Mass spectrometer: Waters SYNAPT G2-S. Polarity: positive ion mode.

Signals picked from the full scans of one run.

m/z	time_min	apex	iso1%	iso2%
107.049	2.56	3.9e3	-	-
179.034	2.56	2.8e3	-	-
227.070	2.56	1.7e3	-	-
431.097	2.56	1.3e3	-	-
151.039	2.56	1.3e3	-	-
132.081	2.56	1.1e3	-	-
427.156	2.56	9.9e2	-	-
307.165	2.56	6.9e2	-	-
259.096	2.56	5.0e2	-	-
195.069	2.56	4.7e2	-	-
190.123	2.57	8.2e3	14	-
224.128	2.57	4.9e3	-	-
178.086	2.57	2.2e3	19	-
196.133	2.57	1.9e3	-	-
183.102	2.57	1.4e3	-	-
214.143	2.57	1.3e3	-	-
201.112	2.57	1.1e3	-	-
231.102	2.57	1.0e3	-	-
452.154	2.57	6.4e2	-	-
180.139	2.59	5.4e3	15	-
248.126	2.59	4.1e3	-	-
191.070	2.59	2.8e3	-	-
150.092	2.59	2.3e3	11	-
158.081	2.59	2.2e3	-	-
170.081	2.59	2.2e3	-	-
208.133	2.59	2.1e3	-	-
337.212	2.59	1.6e3	-	-
225.110	2.59	1.1e3	-	-
399.125	2.59	1.1e3	-	-
280.121	2.59	9.9e2	-	-
120.081	2.59	7.9e2	-	-
124.076	2.59	7.4e2	-	-
313.162	2.59	7.1e2	-	-
126.022	2.59	5.7e2	-	-
399.163	2.59	4.3e2	-	-
270.079	2.61	9.3e3	16	6
202.122	2.61	2.3e3	-	-
174.092	2.61	2.1e3	18	-
302.142	2.61	1.9e3	-	-
262.108	2.61	1.8e3	-	-
246.113	2.61	1.8e3	-	-
285.115	2.61	1.2e3	-	-
637.286	2.61	1.1e3	-	-
286.109	2.61	6.3e2	-	-
162.056	2.61	5.5e2	-	-
410.179	2.63	5.6e3	-	-
233.092	2.63	5.5e3	-	-
216.138	2.63	3.0e3	-	-
186.091	2.63	1.6e3	-	-
130.050	2.63	1.1e3	-	-
192.102	2.63	1.1e3	-	-
247.133	2.63	8.8e2	-	-
311.146	2.63	8.0e2	-	-
327.123	2.63	6.5e2	-	-
232.098	2.63	5.6e2	-	-
205.086	2.63	4.3e2	-	-
339.179	2.63	4.3e2	-	-
238.108	2.63	4.2e2	-	-
188.071	2.64	6.0e3	-	-
160.076	2.64	3.8e3	10	-
387.105	2.64	2.9e3	-	-
118.065	2.64	2.3e3	-	-
130.065	2.64	1.9e3	-	-
209.117	2.64	1.7e3	-	-
146.060	2.64	1.7e3	-	-
617.233	2.64	1.6e3	-	-
240.159	2.64	1.6e3	-	-
491.804	2.64	1.4e3	-	-
195.100	2.64	1.4e3	-	-
283.100	2.64	1.1e3	-	-
267.120	2.64	9.8e2	-	-
144.081	2.64	8.3e2	-	-
300.088	2.64	6.4e2	-	-
229.122	2.64	6.2e2	-	-
218.120	2.64	5.4e2	-	-
439.291	2.64	5.0e2	-	-
292.155	2.64	4.6e2	-	-
385.147	2.66	8.6e3	21	-
151.112	2.66	6.7e3	11	-
133.102	2.66	3.1e3	-	-
401.118	2.66	2.8e3	-	-
221.128	2.66	2.0e3	23	-
532.978	2.66	1.7e3	-	-
798.461	2.66	1.4e3	-	-
345.154	2.66	9.7e2	-	-
297.168	2.66	9.5e2	-	-
187.112	2.66	6.7e2	-	-
413.176	2.66	5.3e2	-	-
282.100	2.66	5.0e2	-	-
261.118	2.66	4.4e2	-	-
203.143	2.66	4.3e2	-	-
167.107	2.68	8.0e3	-	-
196.133	2.68	4.7e3	-	-
224.128	2.68	3.0e3	-	-
121.101	2.68	2.6e3	-	-
139.112	2.68	1.8e3	-	-
193.159	2.68	1.3e3	-	-
181.122	2.68	1.2e3	-	-
193.133	2.68	7.8e2	-	-
186.112	2.68	7.7e2	-	-
111.081	2.68	5.8e2	-	-
130.087	2.68	5.0e2	-	-
445.076	2.69	6.4e3	-	-
173.132	2.69	3.0e3	-	-
447.091	2.69	3.0e3	-	-
175.148	2.69	1.9e3	-	-
153.091	2.69	1.8e3	-	-
219.139	2.69	1.4e3	-	-
273.167	2.69	9.7e2	-	-
289.070	2.69	6.8e2	-	-
201.127	2.69	6.4e2	-	-
143.086	2.69	5.3e2	-	-
287.146	2.72	4.6e3	24	-
259.096	2.72	1.4e3	-	-
353.217	2.72	1.1e3	-	-
312.180	2.72	7.3e2	-	-
221.080	2.72	6.6e2	-	-
168.138	2.72	5.2e2	-	-
117.070	2.72	5.1e2	-	-
269.136	2.74	4.6e3	-	-
234.149	2.74	1.2e3	-	-
179.118	2.74	9.7e2	-	-
165.128	2.74	8.0e2	-	-
214.143	2.74	6.4e2	-	-
325.198	2.74	6.3e2	-	-
383.131	2.74	5.5e2	-	-
229.142	2.74	4.5e2	-	-
164.071	2.74	4.5e2	-	-
162.092	2.76	7.0e3	-	-
249.123	2.76	3.0e3	-	-
148.079	2.76	2.4e3	-	-
161.108	2.76	2.1e3	-	-
225.124	2.76	1.6e3	-	-
282.132	2.76	1.5e3	-	-
198.112	2.76	1.3e3	-	-
303.085	2.76	8.4e2	-	-
442.204	2.76	8.3e2	-	-
180.102	2.76	5.9e2	-	-
283.132	2.76	4.8e2	-	-
274.109	2.76	4.5e2	-	-
246.044	2.77	4.3e3	-	-
186.092	2.77	1.9e3	-	-
118.066	2.77	1.7e3	-	-
190.086	2.77	1.5e3	-	-
103.055	2.77	1.0e3	-	-
212.107	2.77	8.4e2	-	-
344.012	2.77	8.0e2	-	-
236.128	2.77	4.4e2	-	-
501.172	2.79	5.5e3	27	-
107.050	2.79	2.8e3	-	-
387.161	2.79	2.8e3	-	-
385.147	2.79	2.4e3	-	-
193.086	2.79	1.6e3	-	-
169.123	2.79	1.6e3	-	-
207.100	2.79	1.0e3	-	-
369.151	2.79	9.2e2	-	-
173.096	2.79	8.9e2	-	-
479.187	2.79	8.7e2	-	-
331.173	2.79	7.8e2	-	-
179.107	2.79	7.0e2	-	-
198.150	2.79	7.0e2	-	-
311.181	2.79	5.6e2	-	-
100.076	2.79	5.4e2	-	-
362.171	2.79	5.4e2	-	-
351.157	2.79	5.2e2	-	-
277.143	2.79	4.6e2	-	-
285.148	2.81	3.3e3	-	-
174.058	2.81	2.4e3	-	-
159.081	2.81	2.0e3	-	-
517.145	2.81	1.5e3	-	-
147.080	2.81	1.5e3	-	-
287.092	2.81	1.3e3	-	-
120.996	2.81	1.1e3	-	-
303.159	2.81	9.1e2	-	-
153.055	2.81	8.3e2	-	-
301.118	2.81	7.0e2	-	-
207.138	2.81	6.5e2	-	-
117.996	2.81	5.6e2	-	-
355.136	2.81	5.1e2	-	-
141.070	2.81	4.6e2	-	-
261.149	2.81	4.2e2	-	-
101.042	2.81	4.2e2	-	-
170.118	2.83	8.0e3	18	-
119.086	2.83	2.1e3	-	-
409.183	2.83	1.9e3	-	-
189.127	2.83	1.6e3	-	-
238.145	2.83	1.3e3	-	-
423.161	2.83	1.2e3	-	-
233.152	2.83	8.1e2	-	-
295.152	2.83	8.1e2	-	-
236.166	2.83	5.7e2	-	-
285.075	2.84	2.0e3	-	-
371.168	2.84	1.6e3	-	-
191.107	2.84	1.4e3	-	-
255.159	2.84	1.2e3	-	-
239.126	2.84	1.0e3	-	-
244.154	2.84	9.5e2	-	-
306.132	2.84	8.0e2	-	-
210.111	2.84	7.2e2	-	-
371.206	2.86	3.7e3	19	-
250.144	2.86	2.9e3	-	-
268.155	2.86	2.9e3	-	-
463.086	2.86	1.7e3	-	-
175.112	2.86	1.4e3	-	-
287.054	2.86	1.2e3	-	-
294.180	2.86	8.7e2	-	-
236.091	2.86	7.9e2	-	-
253.178	2.86	7.0e2	-	-
265.153	2.86	6.2e2	-	-
235.108	2.88	4.9e3	-	-
242.139	2.88	4.8e3	-	-
429.209	2.88	4.7e3	-	-
233.128	2.88	3.7e3	-	-
315.086	2.88	3.5e3	29	-
277.118	2.88	3.4e3	-	-
134.097	2.88	3.2e3	-	-
331.127	2.88	2.9e3	-	-
191.118	2.88	2.1e3	-	-
192.102	2.88	1.8e3	-	-
181.050	2.88	1.7e3	-	-
225.044	2.88	1.5e3	-	-
249.148	2.88	1.4e3	-	-
353.195	2.88	1.1e3	-	-
205.133	2.88	1.0e3	-	-
217.096	2.88	8.3e2	-	-
178.087	2.88	7.5e2	-	-
451.121	2.88	7.3e2	-	-
330.174	2.88	6.2e2	-	-
127.039	2.88	6.2e2	-	-
233.080	2.88	6.2e2	-	-
291.135	2.88	6.1e2	-	-
222.150	2.88	5.3e2	-	-
194.081	2.88	4.6e2	-	-
176.071	2.88	4.3e2	-	-
213.185	2.89	8.7e3	15	-
149.060	2.89	5.3e3	-	-
389.216	2.89	4.7e3	23	-
264.121	2.89	2.9e3	18	-
203.128	2.89	2.9e3	-	-
121.065	2.89	2.0e3	-	-
172.097	2.89	1.8e3	-	-
257.081	2.89	1.5e3	-	-
109.101	2.89	1.3e3	-	-
613.252	2.89	1.2e3	-	-
165.127	2.89	1.2e3	-	-
184.098	2.89	1.1e3	-	-
194.154	2.89	9.2e2	-	-
214.084	2.89	7.9e2	-	-
335.185	2.89	6.3e2	-	-
281.150	2.89	4.9e2	-	-
187.076	2.89	4.7e2	-	-
121.102	2.91	8.9e3	12	-
195.174	2.91	8.6e3	12	-
387.162	2.91	6.1e3	18	-
427.170	2.91	5.1e3	21	9
107.086	2.91	4.6e3	-	-
447.092	2.91	3.7e3	21	-
235.167	2.91	2.3e3	-	-
135.117	2.91	2.3e3	-	-
382.207	2.91	1.5e3	-	-
525.130	2.91	1.4e3	-	-
149.133	2.91	1.2e3	-	-
403.134	2.91	1.2e3	-	-
137.132	2.91	1.1e3	-	-
473.168	2.91	9.8e2	-	-
259.096	2.91	5.4e2	-	-
357.148	2.91	4.4e2	-	-
263.163	2.91	4.3e2	-	-
279.121	2.91	4.2e2	-	-
170.060	2.93	2.1e3	-	-
267.157	2.93	1.4e3	-	-
253.142	2.93	7.5e2	-	-
317.102	2.93	6.7e2	-	-
318.143	2.93	5.7e2	-	-
228.159	2.93	5.4e2	-	-
323.197	2.93	4.4e2	-	-
431.095	2.93	4.1e2	-	-
449.107	2.95	5.8e3	-	-
226.144	2.95	4.5e3	-	-
346.222	2.95	4.4e3	-	-
255.065	2.95	2.4e3	-	-
311.159	2.95	2.2e3	-	-
179.034	2.95	2.0e3	-	-
293.149	2.95	8.6e2	-	-
227.070	2.95	8.3e2	-	-
167.107	2.96	6.6e3	15	-
207.100	2.96	1.7e3	-	-
372.148	2.96	4.2e2	-	-
130.050	2.99	4.5e3	-	-
412.196	2.99	4.2e3	-	-
151.076	2.99	3.6e3	-	-
401.142	2.99	3.3e3	-	-
308.152	2.99	3.0e3	-	-
140.107	2.99	2.9e3	-	-
241.143	2.99	2.3e3	-	-
185.117	2.99	2.1e3	-	-
111.081	2.99	2.0e3	-	-
208.095	2.99	1.7e3	-	-
157.122	2.99	1.6e3	-	-
330.136	2.99	1.4e3	-	-
269.172	2.99	1.3e3	26	-
491.079	2.99	1.3e3	-	-
225.110	2.99	1.2e3	-	-
109.065	2.99	1.2e3	-	-
251.139	2.99	1.2e3	-	-
248.130	2.99	9.9e2	-	-
417.114	2.99	9.4e2	-	-
297.167	2.99	8.5e2	-	-
463.087	2.99	8.5e2	-	-
267.138	2.99	7.5e2	-	-
350.161	2.99	7.1e2	-	-
309.166	2.99	6.0e2	-	-
166.086	2.99	5.8e2	-	-
203.107	2.99	5.5e2	-	-
195.138	2.99	5.2e2	-	-
441.208	2.99	5.1e2	-	-
320.151	2.99	4.2e2	-	-
240.121	3.01	8.2e3	-	-
266.138	3.01	6.6e3	-	-
191.143	3.01	4.9e3	-	-
125.096	3.01	3.1e3	-	-
133.102	3.01	2.9e3	-	-
407.167	3.01	2.8e3	-	-
130.065	3.01	2.3e3	-	-
149.096	3.01	1.8e3	-	-
330.226	3.01	1.5e3	-	-
275.090	3.01	1.3e3	-	-
137.096	3.01	1.3e3	-	-
231.137	3.01	9.6e2	-	-
396.185	3.01	8.5e2	-	-
346.130	3.01	6.9e2	-	-
232.097	3.01	6.4e2	-	-
297.077	3.01	5.9e2	-	-
204.132	3.01	4.7e2	-	-
264.121	3.03	5.6e3	10	-
139.112	3.03	3.7e3	-	-
242.139	3.03	1.9e3	-	-
209.154	3.03	1.5e3	-	-
369.151	3.03	8.0e2	-	-
265.106	3.03	7.5e2	-	-
221.117	3.03	5.9e2	-	-
447.092	3.04	4.6e3	21	-
269.136	3.04	8.1e2	-	-
419.133	3.06	8.6e3	27	-
123.044	3.06	7.3e3	-	-
457.088	3.06	6.1e3	21	-
308.104	3.06	4.2e3	-	-
107.049	3.06	3.5e3	-	-
133.065	3.06	3.5e3	-	-
479.165	3.06	3.4e3	-	-
662.154	3.06	3.0e3	-	-
237.148	3.06	2.4e3	-	-
267.101	3.06	2.3e3	-	-
365.102	3.06	1.8e3	-	-
244.154	3.06	1.8e3	-	-
251.162	3.06	1.6e3	28	-
219.138	3.06	1.4e3	-	-
147.044	3.06	9.9e2	-	-
245.154	3.08	7.0e2	-	-
144.082	3.08	5.9e2	-	-
246.043	3.08	5.1e2	-	-
411.154	3.09	4.5e3	-	-
547.068	3.09	4.1e3	-	-
435.113	3.09	3.9e3	31	-
465.073	3.09	3.6e3	-	-
669.139	3.09	3.2e3	-	-
464.067	3.09	2.5e3	-	-
149.060	3.09	2.0e3	-	-
175.148	3.09	1.7e3	-	-
193.159	3.09	1.5e3	-	-
319.060	3.09	1.1e3	-	-
211.169	3.09	7.8e2	-	-
455.119	3.09	7.5e2	23	-
692.121	3.09	6.4e2	-	-
212.090	3.09	6.1e2	-	-
349.125	3.09	5.7e2	-	-
181.086	3.11	3.0e3	-	-
379.099	3.11	2.2e3	-	-
413.214	3.11	1.7e3	-	-
244.028	3.11	1.5e3	-	-
121.065	3.11	1.1e3	-	-
304.060	3.11	9.0e2	-	-
368.217	3.11	8.0e2	-	-
302.196	3.11	7.8e2	-	-
132.081	3.11	5.2e2	-	-
490.172	3.11	4.2e2	-	-
273.075	3.13	9.1e3	14	-
299.054	3.13	1.0e3	-	-
307.112	3.13	5.1e2	-	-
237.123	3.15	7.5e3	-	-
279.134	3.15	3.9e3	-	-
204.102	3.15	1.6e3	-	-
195.113	3.15	1.3e3	-	-
276.126	3.15	1.2e3	-	-
311.145	3.15	1.1e3	-	-
150.092	3.15	1.1e3	-	-
224.128	3.15	5.7e2	-	-
222.113	3.15	4.9e2	-	-
517.112	3.16	8.5e2	-	-
193.122	3.16	7.8e2	-	-
